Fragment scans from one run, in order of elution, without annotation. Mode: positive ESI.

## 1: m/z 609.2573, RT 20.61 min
very strong:
591.254
strong:
559.233, 592.253, 593.275
medium:
163.190, 531.282, 532.240, 567.850

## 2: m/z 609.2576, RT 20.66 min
very strong:
591.259
strong:
531.230, 592.266
medium:
531.284, 532.240, 559.230, 593.254

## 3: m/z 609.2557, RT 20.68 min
very strong:
591.258
strong:
592.261
medium:
531.238, 532.245, 550.249, 559.230, 560.234, 577.248, 593.271

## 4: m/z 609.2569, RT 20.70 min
very strong:
591.257
strong:
592.260
medium:
531.237, 531.306, 549.249, 559.227, 593.259

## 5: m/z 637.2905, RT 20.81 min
very strong:
581.243
strong:
581.339, 582.244
medium:
95.084, 161.130, 394.106, 453.384, 482.302, 525.178, 584.260, 619.281, 635.449

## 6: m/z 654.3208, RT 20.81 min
very strong:
637.302
strong:
638.303
medium:
581.239, 581.293, 637.498, 639.289

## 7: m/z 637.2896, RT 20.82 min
very strong:
581.240
strong:
582.239
medium:
393.086, 435.257, 525.182, 581.438, 583.250

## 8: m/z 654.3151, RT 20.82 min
very strong:
637.306
strong:
638.302
medium:
581.238, 582.242, 639.308

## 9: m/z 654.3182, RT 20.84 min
very strong:
637.301
strong:
581.238, 638.316
medium:
582.253, 639.303

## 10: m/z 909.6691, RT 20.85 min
very strong:
409.350, 455.350
strong:
410.355, 437.339, 456.351
medium:
177.168, 201.173, 203.177, 205.162, 411.366, 438.345, 457.347, 637.342

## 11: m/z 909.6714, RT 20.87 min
very strong:
409.346, 455.352
strong:
410.357, 437.337, 456.352
medium:
177.164, 205.158, 249.191, 409.414, 411.346, 437.450, 438.341, 439.348, 455.499, 457.363

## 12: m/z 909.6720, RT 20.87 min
very strong:
409.345, 455.355
strong:
410.348, 437.343, 438.346, 456.356
medium:
203.178, 205.158, 411.349, 457.347

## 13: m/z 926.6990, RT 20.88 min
very strong:
455.351, 472.382
strong:
409.349, 437.334, 456.358, 473.377
medium:
203.198, 410.346, 411.377, 438.344, 457.359, 458.411, 485.388, 492.124, 910.719

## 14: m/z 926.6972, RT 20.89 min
very strong:
455.352, 472.377
strong:
437.341, 456.353, 473.379
medium:
409.351, 410.341, 457.362

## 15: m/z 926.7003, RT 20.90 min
very strong:
455.349
strong:
456.352, 472.379, 473.384
medium:
409.346, 410.352, 437.345, 438.349, 457.357

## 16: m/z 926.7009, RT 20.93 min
very strong:
455.349
strong:
456.353, 472.376, 473.377
medium:
409.346, 437.336, 438.343, 457.357

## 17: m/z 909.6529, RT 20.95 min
very strong:
409.344, 455.351
strong:
205.158, 410.347, 437.341, 438.345, 456.355
medium:
177.164, 203.181, 249.182, 411.362

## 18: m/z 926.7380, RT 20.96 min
very strong:
455.351, 472.378
strong:
437.339, 456.354, 473.381
medium:
409.349, 438.349, 457.361, 474.389

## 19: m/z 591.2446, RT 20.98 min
very strong:
289.253, 574.215, 589.238

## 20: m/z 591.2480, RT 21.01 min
very strong:
591.256
weak:
177.128, 205.124, 459.900, 589.255

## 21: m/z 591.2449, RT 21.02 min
very strong:
167.105, 589.264
strong:
203.176, 284.224

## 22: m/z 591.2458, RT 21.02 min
very strong:
201.194, 219.177, 470.902, 486.226, 532.226, 589.226, 589.303

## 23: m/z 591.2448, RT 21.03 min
very strong:
151.117, 194.067, 236.194, 531.231
strong:
313.279, 534.260

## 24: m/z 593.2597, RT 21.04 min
very strong:
591.255
medium:
148.148, 273.257, 422.242, 532.245, 533.248, 591.453

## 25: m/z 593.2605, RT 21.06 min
very strong:
591.258
strong:
533.266
medium:
153.144, 213.160, 417.189, 420.266, 529.335, 534.258, 534.353

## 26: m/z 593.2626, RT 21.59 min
very strong:
593.269
medium:
95.078, 107.083, 121.099, 131.085, 159.118, 161.132, 163.145, 165.093, 177.135, 203.178, 213.163, 235.154, 261.204, 269.222, 303.216, 355.295, 533.257, 533.340, 534.279

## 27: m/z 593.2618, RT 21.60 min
very strong:
121.102, 135.113, 147.112, 203.178, 533.256, 534.289
strong:
137.136, 173.136, 201.167, 269.276

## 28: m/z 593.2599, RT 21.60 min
very strong:
533.254
strong:
203.183, 269.232, 271.250, 534.249
medium:
137.156, 147.117, 243.180, 271.159, 400.281, 568.055

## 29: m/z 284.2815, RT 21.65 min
very strong:
88.076, 102.093
strong:
67.051, 71.046, 71.084, 74.064, 83.087, 85.102, 86.061, 103.992, 122.100, 135.119, 172.162

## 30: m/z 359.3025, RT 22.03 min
very strong:
71.085, 85.101, 95.086, 97.101
strong:
67.053, 69.068, 81.068, 83.085, 86.104, 99.120, 109.100, 123.120, 267.262, 341.302
medium:
72.085, 75.047, 85.063, 111.115, 113.130, 137.136, 141.160, 268.284

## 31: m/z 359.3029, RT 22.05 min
very strong:
71.085, 81.071, 85.101, 95.085, 109.101
strong:
67.055, 69.068, 83.085, 97.100, 111.118, 123.115, 267.269, 341.306
medium:
57.068, 99.116, 113.132, 124.115, 125.128, 137.132, 268.265, 285.275, 286.280

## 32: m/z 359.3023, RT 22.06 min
very strong:
71.085, 85.101, 95.085
strong:
81.070, 83.086, 97.101, 99.116, 109.102, 111.114, 123.116, 267.260
medium:
67.055, 69.069, 72.088, 86.105, 96.088, 113.132, 137.134, 267.314, 285.267, 341.302, 342.311

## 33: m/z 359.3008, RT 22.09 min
very strong:
71.085, 85.100, 95.086, 109.102
strong:
67.054, 69.070, 81.069, 83.084, 97.101, 123.115, 267.270
medium:
72.088, 82.073, 86.106, 99.119, 111.119, 113.133, 137.129, 139.158, 285.265, 341.308, 342.311

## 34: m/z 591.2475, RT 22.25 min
very strong:
93.074, 97.105, 109.108, 135.116, 241.179, 313.306, 314.275, 395.416

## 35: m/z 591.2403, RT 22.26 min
very strong:
163.137, 269.246, 559.248

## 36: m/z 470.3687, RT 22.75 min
very strong:
125.095, 143.106
strong:
59.050, 71.052, 79.054, 81.070, 85.064, 93.071, 95.084, 107.084, 119.082, 121.102, 133.102
medium:
67.055, 69.031, 83.084, 97.101, 105.067, 126.097, 135.116, 137.096, 141.091

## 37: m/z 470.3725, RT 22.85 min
very strong:
93.068, 125.097, 143.106
strong:
59.048, 77.035, 79.054, 81.069, 85.064, 91.053, 94.076, 99.044, 105.068, 107.083, 109.064, 109.105, 119.087, 121.102, 133.102, 159.117
medium:
69.068, 71.049, 95.051

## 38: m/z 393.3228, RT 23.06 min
very strong:
376.260
strong:
377.258
medium:
81.070, 91.054, 93.067, 95.088, 97.100, 107.085, 109.102, 121.103, 135.122, 149.123, 163.150, 378.271

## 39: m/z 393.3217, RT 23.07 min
very strong:
376.257
strong:
95.085, 377.262
medium:
67.056, 69.068, 81.070, 83.089, 97.099, 107.083, 109.101, 119.084, 121.103, 123.118, 135.115, 139.106, 149.128, 161.131, 163.151, 203.175, 221.185, 273.258, 376.429

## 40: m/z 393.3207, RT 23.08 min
very strong:
376.256
strong:
81.070, 95.085, 377.260
medium:
69.068, 83.086, 93.069, 105.078, 107.087, 109.102, 111.119, 121.103, 123.118, 133.104, 135.114, 147.115, 175.145, 177.166, 189.166, 203.176, 273.254

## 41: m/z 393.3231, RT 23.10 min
very strong:
376.259
strong:
95.086, 377.258
medium:
81.068, 107.087, 109.102, 111.117, 121.099, 122.106, 123.115, 135.114, 147.117, 163.148, 273.248, 378.257

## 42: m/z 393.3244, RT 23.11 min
very strong:
376.258
strong:
109.101, 377.258
medium:
69.068, 81.069, 83.083, 85.065, 93.067, 95.085, 105.069, 107.084, 111.118, 121.100, 123.117, 135.116, 137.127, 147.131, 149.133, 175.140, 175.161, 203.175, 291.271

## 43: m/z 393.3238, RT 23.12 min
very strong:
376.258
strong:
81.069, 377.268
medium:
69.072, 83.084, 95.084, 107.086, 109.104, 111.117, 119.089, 121.101, 123.124, 133.099, 135.114, 137.131, 147.119, 161.129, 163.147, 289.252, 291.257, 378.277

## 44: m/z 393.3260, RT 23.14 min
very strong:
376.259
strong:
69.069, 95.086, 377.263
medium:
81.068, 83.084, 107.083, 109.103, 111.117, 121.104, 123.119, 135.117, 137.132, 139.110, 149.131, 161.127, 175.151, 189.161, 291.264, 302.195, 378.258

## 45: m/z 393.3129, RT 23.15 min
very strong:
376.260
strong:
377.263
medium:
81.070, 83.085, 93.066, 95.084, 97.098, 105.068, 109.099, 111.115, 119.084, 123.116, 135.128, 147.122, 163.154, 273.262, 378.259, 378.332

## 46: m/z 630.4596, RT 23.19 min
very strong:
205.196
strong:
206.201
medium:
81.072, 109.097, 121.101, 123.125, 135.116, 148.121, 149.127, 173.147, 203.178, 269.223, 287.240, 373.229, 374.232, 391.243, 547.923

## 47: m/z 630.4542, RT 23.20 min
very strong:
205.194
strong:
206.200
medium:
119.083, 121.102, 123.118, 133.099, 149.129, 151.104, 159.113, 163.150, 177.121, 203.183, 228.193, 269.230, 269.271, 287.235, 373.236, 374.231, 391.245, 391.282, 392.246, 392.288

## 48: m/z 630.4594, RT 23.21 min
very strong:
205.195
strong:
206.196, 391.250
medium:
79.057, 81.075, 95.083, 109.100, 121.104, 149.132, 203.177, 259.240, 269.230, 270.227, 287.236, 373.231

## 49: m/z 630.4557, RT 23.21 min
very strong:
205.195
strong:
121.101, 206.199
medium:
81.068, 177.161, 203.177, 269.231, 287.230, 373.246, 375.247, 391.246, 392.257

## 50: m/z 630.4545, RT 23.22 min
very strong:
205.195
strong:
206.196, 287.232
medium:
81.070, 121.102, 203.184, 269.223, 373.237, 391.246, 392.255

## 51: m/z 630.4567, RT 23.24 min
very strong:
205.195
medium:
95.084, 109.105, 121.101, 149.134, 203.182, 206.196, 269.224, 373.232, 374.231, 391.244

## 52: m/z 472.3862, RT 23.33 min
very strong:
237.185
strong:
71.051, 95.050, 127.112, 151.112, 155.107
medium:
81.069, 109.100, 119.085, 125.098, 127.076, 128.114, 133.110, 143.107, 145.105, 152.116, 156.108, 201.167, 235.158, 238.187, 238.219, 437.363

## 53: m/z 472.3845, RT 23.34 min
very strong:
155.105, 237.186
strong:
95.051, 127.110, 151.112, 219.173, 238.190, 437.368
medium:
81.073, 85.069, 105.070, 109.099, 119.083, 133.102, 143.109, 145.098, 159.115, 163.164, 201.169, 203.179, 220.192, 351.286

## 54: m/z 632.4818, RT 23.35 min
very strong:
205.195
strong:
95.083, 109.099, 121.097, 123.116, 149.132, 206.197, 271.246, 289.251
medium:
81.073, 135.126, 137.138, 143.109, 259.278, 289.313, 290.252, 373.242, 374.265, 377.290, 391.237, 393.261, 431.244

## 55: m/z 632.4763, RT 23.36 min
very strong:
205.195
strong:
121.102, 149.130, 206.200, 271.238, 289.253, 393.257
medium:
81.070, 95.086, 109.099, 122.107, 135.113, 137.127, 159.117, 207.193, 287.231, 290.259, 373.241, 375.260, 391.288, 431.243, 431.293

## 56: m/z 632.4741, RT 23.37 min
very strong:
205.196
strong:
81.068, 121.108, 135.115, 149.136, 206.199, 271.245, 289.251
medium:
95.090, 109.108, 123.119, 147.113, 161.132, 207.194, 269.216, 272.248, 287.258, 373.229, 373.283, 375.252, 431.240, 432.256

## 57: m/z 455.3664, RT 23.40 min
very strong:
127.111, 133.102, 147.118, 151.111, 219.173, 237.187
strong:
71.048, 81.068, 99.083, 105.069, 107.087, 109.103, 125.096, 127.076, 143.106, 145.100, 155.107, 201.162
medium:
95.085, 149.135, 152.114, 238.184

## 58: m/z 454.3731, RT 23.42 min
very strong:
133.101, 151.113, 219.176, 237.186
strong:
71.050, 81.070, 107.087, 109.100, 125.097, 127.076, 127.112, 143.109, 145.102, 147.116, 155.106, 201.161, 220.176
medium:
99.082, 131.084, 139.108, 161.129, 238.184

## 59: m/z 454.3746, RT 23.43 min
very strong:
127.112, 133.101, 151.111, 219.174, 237.185
strong:
71.049, 81.070, 99.080, 105.070, 121.103, 125.095, 127.076, 143.105, 147.117, 155.107, 159.117, 201.166
medium:
79.055, 107.085, 109.104, 139.111, 145.103

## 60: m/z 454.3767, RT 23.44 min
very strong:
127.111, 133.101, 151.111, 237.182
strong:
71.049, 93.072, 95.085, 99.080, 105.067, 109.101, 125.094, 127.075, 143.107, 145.100, 147.117, 155.106, 159.117, 201.168, 219.172
medium:
134.105, 135.117, 202.169

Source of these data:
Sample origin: Eremophila mirabilis
MS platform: micrOTOF-Q II
Study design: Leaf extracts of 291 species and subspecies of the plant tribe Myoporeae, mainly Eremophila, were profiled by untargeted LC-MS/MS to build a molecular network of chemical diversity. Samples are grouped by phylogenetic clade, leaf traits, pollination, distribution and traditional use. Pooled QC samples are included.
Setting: eremean
Material: leaf extract
Phylogenetic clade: h11
Data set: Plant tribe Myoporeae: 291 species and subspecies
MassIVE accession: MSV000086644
